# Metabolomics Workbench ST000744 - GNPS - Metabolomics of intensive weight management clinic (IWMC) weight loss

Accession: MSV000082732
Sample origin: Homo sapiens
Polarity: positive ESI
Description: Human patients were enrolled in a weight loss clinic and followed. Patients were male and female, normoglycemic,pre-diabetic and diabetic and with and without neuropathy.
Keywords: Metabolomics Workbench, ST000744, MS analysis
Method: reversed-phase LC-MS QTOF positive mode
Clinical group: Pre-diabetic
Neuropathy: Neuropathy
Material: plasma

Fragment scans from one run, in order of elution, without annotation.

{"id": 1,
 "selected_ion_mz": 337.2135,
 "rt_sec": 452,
 "productMz": [59.063, 279.093, 337.214],
 "y": [100, 10, 49]}

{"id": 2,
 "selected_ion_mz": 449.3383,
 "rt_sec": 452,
 "productMz": [59.062, 162.951, 222.020, 410.307, 419.310, 419.334, 419.801, 449.337],
 "y": [44, 3, 4, 8, 23, 2, 5, 100]}

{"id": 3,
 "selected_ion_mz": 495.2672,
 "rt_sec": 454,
 "productMz": [167.985, 327.078, 383.143, 413.272, 439.201, 477.256, 495.270],
 "y": [1, 18, 18, 15, 26, 2, 100]}

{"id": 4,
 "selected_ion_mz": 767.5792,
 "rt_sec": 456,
 "productMz": [102.128, 184.072, 608.388, 610.399, 664.462, 665.453, 666.469, 685.435, 767.572],
 "y": [2, 4, 3, 3, 8, 4, 3, 44, 100]}

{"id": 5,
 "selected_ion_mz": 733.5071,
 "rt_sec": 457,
 "productMz": [71.062, 184.072, 340.276, 340.301, 341.288, 592.564, 733.516],
 "y": [8, 5, 2, 1, 2, 2, 100]}

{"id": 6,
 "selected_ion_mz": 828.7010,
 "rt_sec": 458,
 "productMz": [184.071, 630.630, 648.631, 666.641, 770.598, 826.016],
 "y": [26, 5, 40, 100, 5, 5]}

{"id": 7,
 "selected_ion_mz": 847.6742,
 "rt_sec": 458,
 "productMz": [184.072, 664.591, 788.659, 789.666],
 "y": [14, 4, 9, 100]}

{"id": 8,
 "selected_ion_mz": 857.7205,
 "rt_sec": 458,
 "productMz": [184.073, 799.665, 857.715],
 "y": [14, 100, 21]}

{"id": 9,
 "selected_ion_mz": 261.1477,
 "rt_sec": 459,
 "productMz": [98.975, 139.999, 159.001, 159.032, 160.038, 201.026],
 "y": [100, 18, 24, 51, 21, 16]}

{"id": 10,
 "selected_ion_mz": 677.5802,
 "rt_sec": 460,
 "productMz": [59.063, 579.529, 579.556, 677.587],
 "y": [13, 34, 17, 100]}

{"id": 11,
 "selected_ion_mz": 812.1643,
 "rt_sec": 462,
 "productMz": [184.073, 627.593, 628.599, 629.552, 629.591, 750.572, 752.593, 753.543, 753.585, 787.670, 788.670, 809.648, 810.662, 812.164],
 "y": [100, 7, 13, 10, 9, 9, 22, 8, 19, 41, 32, 48, 51, 34]}

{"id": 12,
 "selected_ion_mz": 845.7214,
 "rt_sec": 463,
 "productMz": [184.073, 787.672, 845.720],
 "y": [16, 100, 25]}

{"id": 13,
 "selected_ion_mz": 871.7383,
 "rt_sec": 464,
 "productMz": [184.073, 813.687, 871.737],
 "y": [16, 100, 18]}

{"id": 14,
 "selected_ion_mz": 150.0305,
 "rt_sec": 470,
 "productMz": [65.040, 66.044, 81.031, 93.034, 94.037, 121.028, 122.032, 150.027],
 "y": [8, 12, 1, 2, 7, 3, 16, 100]}

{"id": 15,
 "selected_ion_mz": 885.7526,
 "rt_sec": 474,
 "productMz": [184.073, 825.681, 827.696, 885.744],
 "y": [10, 8, 100, 20]}

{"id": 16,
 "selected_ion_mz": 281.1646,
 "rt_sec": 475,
 "productMz": [121.028, 149.023, 150.027, 151.028, 206.088, 207.091, 281.164],
 "y": [4, 51, 81, 100, 6, 16, 17]}

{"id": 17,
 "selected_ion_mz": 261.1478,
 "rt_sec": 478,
 "productMz": [98.975, 99.977, 139.996, 141.003, 158.994, 159.029, 159.996, 261.151],
 "y": [100, 26, 8, 20, 16, 22, 8, 28]}

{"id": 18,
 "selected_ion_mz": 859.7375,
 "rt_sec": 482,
 "productMz": [184.073, 801.686, 859.725],
 "y": [19, 100, 35]}

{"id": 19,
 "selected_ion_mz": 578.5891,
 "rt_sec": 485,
 "productMz": [266.286, 284.295, 301.141, 312.326, 560.572, 576.751, 578.583],
 "y": [25, 4, 14, 12, 32, 1, 100]}

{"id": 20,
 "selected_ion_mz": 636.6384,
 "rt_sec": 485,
 "productMz": [59.062, 264.271, 282.277, 337.272, 339.287, 600.610, 601.520, 601.599, 618.616, 619.524, 636.639],
 "y": [8, 14, 2, 5, 5, 3, 8, 2, 32, 2, 100]}

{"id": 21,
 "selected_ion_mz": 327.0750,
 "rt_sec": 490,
 "productMz": [98.985, 152.064, 174.989, 175.010, 215.028, 228.091, 229.105, 233.043, 251.000, 251.019, 285.171, 295.217, 310.243, 327.078],
 "y": [29, 7, 24, 7, 5, 10, 5, 3, 16, 2, 3, 4, 4, 100]}

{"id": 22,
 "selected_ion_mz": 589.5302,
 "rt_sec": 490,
 "productMz": [59.062, 370.360, 589.535],
 "y": [18, 15, 100]}

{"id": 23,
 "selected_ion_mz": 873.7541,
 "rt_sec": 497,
 "productMz": [184.072, 815.702, 873.752],
 "y": [16, 100, 23]}

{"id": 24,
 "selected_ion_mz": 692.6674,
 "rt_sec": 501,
 "productMz": [59.063, 301.139, 302.148, 413.267, 414.268, 616.585, 616.606, 634.602, 674.649, 692.669],
 "y": [7, 6, 4, 12, 17, 1, 2, 1, 2, 100]}

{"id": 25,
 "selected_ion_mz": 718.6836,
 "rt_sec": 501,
 "productMz": [59.062, 184.066, 185.075, 282.270, 339.278, 611.235, 718.680],
 "y": [6, 3, 1, 1, 1, 1, 100]}

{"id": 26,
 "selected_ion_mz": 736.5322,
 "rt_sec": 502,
 "productMz": [74.100, 88.113, 611.266, 634.589, 648.616, 649.614, 649.650, 692.591, 701.556, 701.594, 701.633, 719.533, 719.564, 736.540],
 "y": [4, 5, 5, 2, 8, 2, 2, 3, 3, 5, 2, 4, 4, 100]}

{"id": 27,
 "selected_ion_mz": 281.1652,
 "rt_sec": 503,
 "productMz": [121.030, 149.023, 150.026, 151.028, 206.091, 207.091, 281.166],
 "y": [6, 55, 79, 100, 5, 17, 21]}

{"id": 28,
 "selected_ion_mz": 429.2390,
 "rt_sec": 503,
 "productMz": [59.061, 88.116, 163.103, 165.090, 205.123, 219.140, 383.338, 411.345, 429.245],
 "y": [3, 4, 2, 21, 3, 4, 9, 3, 100]}

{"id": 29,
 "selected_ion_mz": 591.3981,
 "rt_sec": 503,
 "productMz": [291.113, 347.189, 448.289, 535.341, 573.566, 574.393, 574.412, 574.438, 591.399],
 "y": [3, 1, 1, 2, 6, 2, 3, 1, 100]}

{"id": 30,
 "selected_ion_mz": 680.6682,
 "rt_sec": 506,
 "productMz": [59.063, 495.265, 551.327, 604.600, 607.393, 663.456, 680.668],
 "y": [12, 10, 13, 4, 18, 55, 100]}
